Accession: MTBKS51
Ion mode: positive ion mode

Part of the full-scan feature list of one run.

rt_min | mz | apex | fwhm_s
10.06 | 337.237 | 5.6e1 | 3
10.17 | 390.322 | 3.9e1 | 21
10.19 | 337.231 | 5.7e1 | 3
10.19 | 154.990 | 5.5e1 | 11
10.23 | 209.190 | 3.2e1 | 9
10.25 | 128.952 | 6.4e1 | 47
10.27 | 354.287 | 6.6e1 | 5
10.28 | 337.237 | 6.2e1 | 12
10.34 | 139.989 | 3.9e1 | 28
10.34 | 154.992 | 3.4e1 | 7
10.36 | 354.283 | 7.0e1 | 16
10.36 | 110.018 | 6.1e1 | 297
10.36 | 184.989 | 3.2e1 | 4
10.38 | 253.213 | 3.4e1 | 7
10.40 | 141.961 | 6.2e1 | 16
10.41 | 347.300 | 3.3e1 | 3
10.45 | 149.954 | 4.6e1 | 53
10.46 | 337.231 | 3.9e1 | 12
10.55 | 154.994 | 3.6e1 | 6
10.57 | 141.963 | 5.7e1 | 3
10.57 | 139.990 | 4.1e1 | 9
10.60 | 115.965 | 3.3e1 | 13
10.61 | 354.286 | 6.1e1 | 13
10.64 | 186.961 | 7.5e1 | 13
10.66 | 154.990 | 3.8e1 | 5
10.68 | 158.003 | 9.1e1 | 49
10.68 | 368.303 | 3.2e1 | 13
10.69 | 186.957 | 7.8e1 | 9
10.70 | 141.959 | 6.8e1 | 6
10.74 | 184.986 | 3.6e1 | 7
10.75 | 139.989 | 4.6e1 | 10
10.78 | 154.991 | 4.3e1 | 7
10.81 | 141.963 | 5.7e1 | 4
10.83 | 102.013 | 3.2e1 | 5
10.84 | 154.994 | 3.6e1 | 8
10.90 | 184.986 | 4.1e1 | 12
10.92 | 141.957 | 5.0e1 | 4
10.93 | 200.200 | 5.2e1 | 34
10.94 | 186.962 | 6.9e1 | 6
10.97 | 128.952 | 5.6e1 | 43
11.00 | 186.960 | 8.0e1 | 16
11.03 | 154.991 | 3.9e1 | 10
11.06 | 141.960 | 5.8e1 | 11
11.06 | 184.988 | 4.7e1 | 7
11.09 | 158.003 | 9.1e1 | 91
11.09 | 149.954 | 5.0e1 | 45
11.11 | 115.966 | 3.3e1 | 26
11.11 | 130.009 | 6.6e1 | 92
11.15 | 154.987 | 3.9e1 | 4
11.18 | 128.950 | 4.4e1 | 4
11.19 | 184.984 | 3.8e1 | 11
11.28 | 149.953 | 4.7e1 | 15
11.29 | 139.989 | 4.6e1 | 32
11.32 | 186.961 | 6.8e1 | 5
11.34 | 141.960 | 6.2e1 | 20
11.34 | 111.985 | 3.2e1 | 5
11.40 | 335.277 | 3.6e1 | 18
11.42 | 115.966 | 3.5e1 | 43
11.46 | 111.520 | 3.9e1 | 40
11.46 | 154.991 | 3.8e1 | 18
11.48 | 186.963 | 5.9e1 | 10
11.52 | 154.989 | 4.1e1 | 3
11.56 | 366.317 | 3.3e1 | 6
11.58 | 184.988 | 4.1e1 | 6
11.60 | 186.960 | 6.9e1 | 6
11.63 | 113.965 | 6.3e1 | 9
11.64 | 149.954 | 5.1e1 | 26
11.67 | 141.960 | 5.2e1 | 6
11.67 | 143.964 | 3.2e1 | 5
11.70 | 186.963 | 5.6e1 | 7
11.70 | 128.952 | 4.1e1 | 33
11.74 | 572.432 | 5.0e1 | 5
11.76 | 186.960 | 5.3e1 | 4
11.76 | 396.330 | 4.2e1 | 4
11.76 | 498.402 | 3.8e1 | 7
11.76 | 140.995 | 3.5e1 | 13
11.77 | 141.957 | 4.5e1 | 4
11.80 | 113.965 | 6.3e1 | 36
11.84 | 186.963 | 5.6e1 | 6
11.86 | 528.413 | 9.0e1 | 9
11.87 | 572.443 | 6.0e1 | 8
11.87 | 143.963 | 3.5e1 | 8
11.88 | 410.342 | 4.0e1 | 5
11.88 | 485.388 | 3.4e1 | 10
11.90 | 572.431 | 7.0e1 | 4
11.90 | 423.328 | 3.4e1 | 10
11.92 | 335.279 | 6.3e1 | 24
11.93 | 141.960 | 5.4e1 | 22
11.95 | 139.989 | 5.9e1 | 37
11.95 | 529.418 | 3.4e1 | 11
11.97 | 335.276 | 6.9e1 | 5
11.97 | 380.327 | 3.7e1 | 11
11.97 | 401.284 | 3.4e1 | 11
11.98 | 396.335 | 6.2e1 | 4
11.99 | 130.966 | 3.7e1 | 22
12.01 | 149.952 | 4.5e1 | 7
12.05 | 498.400 | 5.9e1 | 15
12.05 | 366.320 | 5.1e1 | 17
12.05 | 616.459 | 4.8e1 | 10
12.05 | 186.964 | 6.4e1 | 8
12.05 | 149.956 | 3.8e1 | 4
12.05 | 277.179 | 3.6e1 | 12
12.07 | 184.986 | 6.0e1 | 43
12.07 | 423.328 | 4.6e1 | 9
12.09 | 498.405 | 6.0e1 | 4
12.09 | 445.317 | 3.6e1 | 7
12.12 | 401.292 | 3.8e1 | 5
12.14 | 100.507 | 4.4e1 | 13
12.15 | 149.953 | 5.9e1 | 8
12.15 | 380.321 | 4.8e1 | 6
12.15 | 182.962 | 3.3e1 | 3
12.16 | 529.413 | 3.9e1 | 13
12.17 | 454.373 | 8.2e1 | 26
12.17 | 660.500 | 3.2e1 | 8
12.19 | 441.356 | 3.5e1 | 9
12.20 | 542.422 | 4.5e1 | 7
12.21 | 616.468 | 5.6e1 | 28
12.23 | 572.439 | 9.2e1 | 21
12.23 | 380.332 | 5.0e1 | 15
12.24 | 485.383 | 4.8e1 | 8
12.24 | 441.362 | 4.2e1 | 19
12.25 | 498.399 | 6.8e1 | 12
12.25 | 182.972 | 4.4e1 | 4
12.26 | 468.377 | 3.2e1 | 5
12.28 | 335.280 | 8.0e1 | 23
12.28 | 366.322 | 5.9e1 | 7
12.29 | 423.336 | 4.2e1 | 17
12.29 | 445.312 | 3.3e1 | 11
12.29 | 401.294 | 4.2e1 | 5
12.30 | 396.332 | 7.6e1 | 24
12.30 | 410.347 | 7.1e1 | 33
12.30 | 441.356 | 3.9e1 | 6
12.31 | 379.305 | 6.5e1 | 31
12.32 | 153.950 | 3.6e1 | 5
12.32 | 143.964 | 3.5e1 | 7
12.35 | 140.994 | 3.6e1 | 3
12.35 | 291.252 | 3.6e1 | 7
12.36 | 556.445 | 3.4e1 | 8
12.36 | 542.424 | 3.3e1 | 10
12.37 | 572.434 | 4.2e1 | 4
12.37 | 485.388 | 3.2e1 | 16
12.38 | 380.334 | 4.4e1 | 7
12.38 | 182.963 | 4.3e1 | 5
12.39 | 113.965 | 5.4e1 | 15
12.39 | 277.181 | 3.6e1 | 4
12.40 | 366.317 | 3.2e1 | 3
12.42 | 572.444 | 3.7e1 | 5
12.42 | 379.302 | 3.5e1 | 15
12.43 | 143.960 | 3.4e1 | 9
12.45 | 380.324 | 4.4e1 | 5
12.46 | 158.965 | 7.4e1 | 8
12.46 | 572.432 | 3.3e1 | 6
12.46 | 182.970 | 5.0e1 | 3
12.46 | 153.955 | 3.3e1 | 4
12.47 | 335.282 | 4.3e1 | 20
12.50 | 484.389 | 6.7e1 | 22
12.50 | 556.444 | 4.4e1 | 5
12.50 | 396.332 | 4.4e1 | 9
12.50 | 498.405 | 3.6e1 | 10
12.52 | 141.960 | 5.4e1 | 8
12.53 | 600.474 | 3.4e1 | 10
12.57 | 600.464 | 3.5e1 | 7
12.58 | 151.952 | 3.8e1 | 11
12.58 | 113.965 | 5.1e1 | 39
12.60 | 141.958 | 4.2e1 | 4
12.60 | 140.997 | 3.2e1 | 7
12.61 | 184.987 | 6.8e1 | 22
12.61 | 182.965 | 5.3e1 | 4
12.61 | 366.317 | 3.7e1 | 6
12.63 | 424.354 | 3.5e1 | 4
12.63 | 572.441 | 3.4e1 | 13
12.65 | 279.156 | 4.1e1 | 6
12.66 | 556.443 | 5.6e1 | 5
12.66 | 454.370 | 3.9e1 | 4
12.67 | 600.467 | 3.6e1 | 4
12.69 | 468.383 | 5.0e1 | 6
12.70 | 186.969 | 5.9e1 | 4
12.70 | 158.003 | 7.5e1 | 57
12.71 | 396.346 | 5.1e1 | 5
12.72 | 112.518 | 3.4e1 | 34
12.72 | 141.986 | 3.2e1 | 6
12.73 | 141.957 | 3.6e1 | 4
12.76 | 279.158 | 5.2e1 | 8
12.76 | 151.951 | 3.3e1 | 14
12.78 | 205.083 | 3.6e1 | 4
12.79 | 379.301 | 3.1e1 | 9
12.81 | 205.086 | 4.5e1 | 23
12.81 | 410.356 | 3.7e1 | 7
12.82 | 366.316 | 3.3e1 | 3
12.82 | 143.962 | 4.5e1 | 25
12.83 | 468.384 | 5.6e1 | 13
12.83 | 424.354 | 4.2e1 | 2
12.84 | 335.284 | 3.4e1 | 4
12.85 | 528.411 | 5.2e1 | 17
12.85 | 614.490 | 3.2e1 | 5
12.85 | 165.987 | 3.2e1 | 6
12.86 | 140.996 | 3.9e1 | 13
12.88 | 115.966 | 4.1e1 | 83
12.89 | 130.010 | 3.8e1 | 21
12.89 | 153.954 | 3.4e1 | 16
12.90 | 424.363 | 3.7e1 | 5
12.94 | 396.344 | 5.1e1 | 15
12.94 | 424.355 | 4.4e1 | 7
12.94 | 141.985 | 3.7e1 | 13
12.95 | 103.506 | 3.4e1 | 99
12.98 | 151.951 | 3.2e1 | 9
13.01 | 186.972 | 5.4e1 | 4
13.01 | 335.281 | 3.5e1 | 8
13.04 | 410.362 | 5.1e1 | 6
13.06 | 394.347 | 3.7e1 | 18
13.07 | 484.384 | 6.5e1 | 39
13.08 | 396.348 | 5.8e1 | 6
13.08 | 141.956 | 4.0e1 | 14
13.08 | 112.519 | 3.8e1 | 2
13.11 | 186.975 | 5.9e1 | 6
13.11 | 410.355 | 5.4e1 | 4
13.11 | 528.413 | 5.1e1 | 25
13.11 | 408.367 | 3.5e1 | 5
13.12 | 149.026 | 3.5e1 | 6
13.13 | 141.986 | 4.1e1 | 7
13.13 | 153.955 | 3.9e1 | 2
13.13 | 454.381 | 3.3e1 | 3
13.13 | 165.987 | 3.1e1 | 21
13.14 | 143.961 | 4.9e1 | 17
13.14 | 140.996 | 4.0e1 | 11
13.16 | 149.954 | 5.9e1 | 77
13.16 | 151.952 | 3.4e1 | 22
13.17 | 410.355 | 5.6e1 | 3
13.17 | 614.488 | 3.3e1 | 14
13.19 | 408.360 | 3.7e1 | 6
13.19 | 380.324 | 3.3e1 | 6
13.21 | 614.478 | 3.9e1 | 4
13.21 | 570.450 | 3.8e1 | 3
13.23 | 526.424 | 3.8e1 | 13
13.24 | 102.508 | 6.2e1 | 142
13.26 | 396.344 | 5.2e1 | 5
13.26 | 572.438 | 3.8e1 | 30
13.26 | 140.999 | 3.7e1 | 5
13.27 | 482.403 | 3.2e1 | 7
13.28 | 410.363 | 5.4e1 | 7
13.28 | 186.984 | 4.6e1 | 9
13.28 | 658.519 | 3.6e1 | 9
13.29 | 498.394 | 3.3e1 | 13
13.33 | 223.989 | 5.6e1 | 21
13.34 | 153.954 | 3.7e1 | 15
13.35 | 182.965 | 7.2e1 | 14
13.35 | 140.996 | 4.5e1 | 5
13.35 | 396.347 | 5.0e1 | 8
13.37 | 423.345 | 3.2e1 | 5
13.39 | 422.379 | 3.8e1 | 5
13.39 | 512.405 | 3.3e1 | 4
13.39 | 394.346 | 3.2e1 | 12
13.40 | 528.413 | 5.4e1 | 9
13.41 | 149.024 | 4.3e1 | 16
13.42 | 454.375 | 4.4e1 | 35
13.44 | 498.400 | 3.3e1 | 11
13.45 | 790.599 | 4.2e1 | 7
13.46 | 403.229 | 5.8e1 | 7
13.46 | 223.990 | 5.1e1 | 7
13.46 | 335.280 | 3.7e1 | 32
13.50 | 614.489 | 5.3e1 | 16
13.50 | 600.461 | 3.4e1 | 6
13.50 | 380.330 | 3.3e1 | 6
13.50 | 165.986 | 3.1e1 | 5
13.51 | 165.990 | 3.8e1 | 10
13.52 | 526.431 | 5.3e1 | 23
13.52 | 454.373 | 4.2e1 | 8
13.53 | 110.017 | 3.7e1 | 12
13.54 | 425.212 | 4.3e1 | 4
13.54 | 556.447 | 3.3e1 | 15
13.55 | 151.951 | 3.2e1 | 5
13.56 | 790.585 | 5.2e1 | 6
13.56 | 101.071 | 5.0e1 | 87
13.56 | 528.408 | 4.9e1 | 4
13.57 | 223.987 | 4.8e1 | 6
13.57 | 408.365 | 3.6e1 | 8
13.57 | 572.446 | 3.1e1 | 5
13.58 | 158.963 | 4.9e1 | 3
13.59 | 141.984 | 5.8e1 | 15
13.59 | 834.610 | 5.8e1 | 3
13.60 | 498.408 | 3.7e1 | 7
13.61 | 410.356 | 6.5e1 | 9
13.61 | 746.562 | 5.1e1 | 17
13.61 | 878.645 | 4.1e1 | 13
13.62 | 151.954 | 4.4e1 | 6
13.62 | 154.970 | 4.1e1 | 4
13.63 | 468.382 | 3.9e1 | 7
13.64 | 403.233 | 8.9e1 | 8
13.64 | 425.216 | 5.7e1 | 8
13.64 | 512.413 | 3.8e1 | 12
13.65 | 528.419 | 5.6e1 | 5
13.65 | 454.378 | 4.3e1 | 8
13.66 | 458.168 | 3.5e1 | 7
13.67 | 380.327 | 4.0e1 | 4
13.67 | 572.441 | 3.6e1 | 4
13.68 | 422.372 | 4.4e1 | 20
13.68 | 158.967 | 3.7e1 | 13
13.69 | 790.585 | 7.4e1 | 5
13.70 | 512.405 | 3.7e1 | 6
13.70 | 834.621 | 5.1e1 | 12
13.71 | 468.393 | 4.8e1 | 6
13.72 | 614.481 | 6.0e1 | 5
13.72 | 410.361 | 6.0e1 | 4
13.72 | 747.574 | 3.7e1 | 6
13.73 | 186.978 | 5.9e1 | 8
13.74 | 440.366 | 6.7e1 | 4
13.74 | 424.379 | 6.6e1 | 15
13.74 | 143.961 | 5.9e1 | 30
13.74 | 165.988 | 3.6e1 | 4
13.76 | 526.425 | 5.9e1 | 4
13.76 | 498.398 | 3.4e1 | 5
13.76 | 422.378 | 3.9e1 | 5
13.76 | 380.336 | 3.2e1 | 5
13.76 | 584.474 | 3.2e1 | 6
13.79 | 672.524 | 3.4e1 | 9
13.80 | 184.986 | 1.1e2 | 58
13.80 | 438.393 | 6.3e1 | 9
13.81 | 410.366 | 5.8e1 | 5
13.81 | 834.621 | 5.1e1 | 12
13.81 | 747.565 | 4.8e1 | 6
13.81 | 498.407 | 3.2e1 | 6
13.82 | 878.644 | 4.2e1 | 16
13.82 | 448.389 | 3.5e1 | 14
13.83 | 436.388 | 4.2e1 | 11
13.83 | 102.128 | 3.5e1 | 44
13.84 | 746.572 | 7.8e1 | 4
13.84 | 659.516 | 3.8e1 | 19
13.84 | 154.967 | 3.2e1 | 9
13.86 | 498.397 | 3.6e1 | 7
13.87 | 512.410 | 4.3e1 | 7
13.87 | 448.392 | 3.3e1 | 6
13.88 | 394.350 | 3.6e1 | 10
13.88 | 184.985 | 1.2e2 | 6
13.88 | 149.025 | 3.6e1 | 12
13.89 | 790.594 | 7.8e1 | 17
13.89 | 526.432 | 7.7e1 | 12
13.89 | 223.989 | 6.9e1 | 33
13.90 | 450.405 | 4.2e1 | 12
13.90 | 540.451 | 3.9e1 | 4
13.91 | 747.575 | 4.1e1 | 11
13.91 | 380.328 | 3.8e1 | 22
13.92 | 834.613 | 5.3e1 | 8
13.92 | 452.401 | 5.1e1 | 8
13.92 | 468.389 | 5.0e1 | 21
13.92 | 760.569 | 3.4e1 | 3
13.93 | 410.358 | 6.5e1 | 9
13.93 | 158.969 | 4.1e1 | 6
13.93 | 496.429 | 4.0e1 | 4
13.93 | 110.019 | 3.4e1 | 33
13.93 | 540.441 | 3.2e1 | 5
13.94 | 746.566 | 9.0e1 | 27
13.94 | 143.962 | 7.7e1 | 22
13.94 | 512.409 | 5.0e1 | 3
13.94 | 366.324 | 4.8e1 | 7
13.94 | 396.340 | 3.4e1 | 2
13.94 | 529.424 | 3.1e1 | 4
13.95 | 424.376 | 8.3e1 | 8
13.96 | 143.964 | 7.9e1 | 3
13.96 | 439.402 | 3.8e1 | 3
13.96 | 102.130 | 3.2e1 | 10
13.97 | 335.277 | 4.4e1 | 24
13.98 | 186.980 | 6.6e1 | 14
13.98 | 454.377 | 5.4e1 | 10
13.98 | 464.422 | 3.8e1 | 13
13.99 | 702.539 | 1.1e2 | 23
13.99 | 340.356 | 4.4e1 | 9
13.99 | 528.414 | 6.5e1 | 28
14.00 | 659.518 | 5.6e1 | 13
14.00 | 462.410 | 3.6e1 | 6
14.00 | 791.605 | 3.6e1 | 11
14.00 | 396.332 | 3.3e1 | 6
14.03 | 143.962 | 8.4e1 | 10
14.03 | 452.414 | 6.7e1 | 8
14.03 | 424.380 | 6.4e1 | 4
14.04 | 615.490 | 5.4e1 | 24
14.04 | 340.361 | 3.7e1 | 5
14.05 | 528.421 | 6.5e1 | 4
14.05 | 484.392 | 6.4e1 | 4
14.05 | 426.406 | 3.6e1 | 18
14.05 | 438.394 | 8.3e1 | 9
14.05 | 158.967 | 3.9e1 | 11
14.05 | 151.954 | 3.5e1 | 8
14.05 | 529.433 | 3.5e1 | 4
14.08 | 484.387 | 6.9e1 | 32
14.08 | 424.377 | 6.8e1 | 15
14.08 | 628.509 | 3.6e1 | 10
14.08 | 142.989 | 3.2e1 | 10
14.09 | 143.959 | 7.4e1 | 8
14.09 | 186.979 | 6.4e1 | 6
14.09 | 149.954 | 6.2e1 | 36
14.09 | 408.361 | 4.6e1 | 12
14.09 | 284.908 | 3.6e1 | 4
14.09 | 443.332 | 3.4e1 | 10
14.10 | 436.396 | 4.8e1 | 11
14.10 | 340.355 | 4.1e1 | 15
14.10 | 556.444 | 3.6e1 | 6
14.11 | 571.460 | 5.0e1 | 15
14.11 | 703.548 | 4.5e1 | 3
14.11 | 476.425 | 3.9e1 | 6
14.11 | 600.473 | 3.2e1 | 5
